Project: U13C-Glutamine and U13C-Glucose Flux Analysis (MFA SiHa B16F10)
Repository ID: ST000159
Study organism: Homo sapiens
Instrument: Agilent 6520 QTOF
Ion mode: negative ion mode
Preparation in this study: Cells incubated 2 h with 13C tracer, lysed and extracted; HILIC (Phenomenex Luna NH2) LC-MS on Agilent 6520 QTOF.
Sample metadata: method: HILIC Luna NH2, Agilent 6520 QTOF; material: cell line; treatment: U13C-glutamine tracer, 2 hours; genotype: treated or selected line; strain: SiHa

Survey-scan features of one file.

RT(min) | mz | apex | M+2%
8.77 | 312.906 | 1.0e3 | -
8.79 | 368.245 | 1.1e3 | -
8.79 | 369.237 | 1.0e3 | -
8.81 | 131.073 | 1.5e3 | -
8.81 | 821.569 | 1.1e3 | -
8.82 | 257.921 | 1.0e3 | -
8.82 | 297.075 | 9.7e2 | -
8.84 | 636.208 | 1.2e3 | -
8.84 | 519.109 | 9.9e2 | -
8.86 | 791.554 | 9.9e2 | -
8.87 | 131.078 | 1.6e3 | -
8.89 | 265.994 | 1.2e3 | -
8.89 | 203.020 | 9.8e2 | -
8.91 | 224.010 | 1.5e3 | -
8.94 | 815.560 | 1.2e3 | -
8.94 | 323.139 | 1.2e3 | -
8.94 | 822.563 | 1.1e3 | -
8.94 | 271.153 | 1.1e3 | -
8.94 | 846.554 | 1.0e3 | -
8.94 | 778.555 | 9.5e2 | -
8.96 | 330.108 | 1.2e3 | -
8.97 | 795.550 | 1.5e3 | -
8.97 | 304.064 | 1.5e3 | -
8.99 | 339.033 | 1.5e3 | -
9.02 | 782.561 | 9.7e2 | -
9.04 | 794.547 | 2.9e3 | -
9.04 | 288.066 | 2.0e3 | -
9.06 | 369.240 | 1.6e3 | -
9.06 | 271.149 | 1.0e3 | -
9.07 | 417.078 | 2.0e3 | -
9.07 | 372.136 | 9.6e2 | -
9.11 | 326.031 | 1.8e3 | -
9.11 | 389.123 | 1.3e3 | -
9.12 | 221.049 | 1.3e3 | -
9.14 | 780.563 | 1.9e3 | -
9.14 | 245.093 | 1.3e3 | -
9.14 | 768.539 | 1.3e3 | -
9.16 | 131.073 | 1.7e3 | -
9.17 | 442.134 | 3.2e3 | -
9.17 | 444.133 | 1.5e3 | -
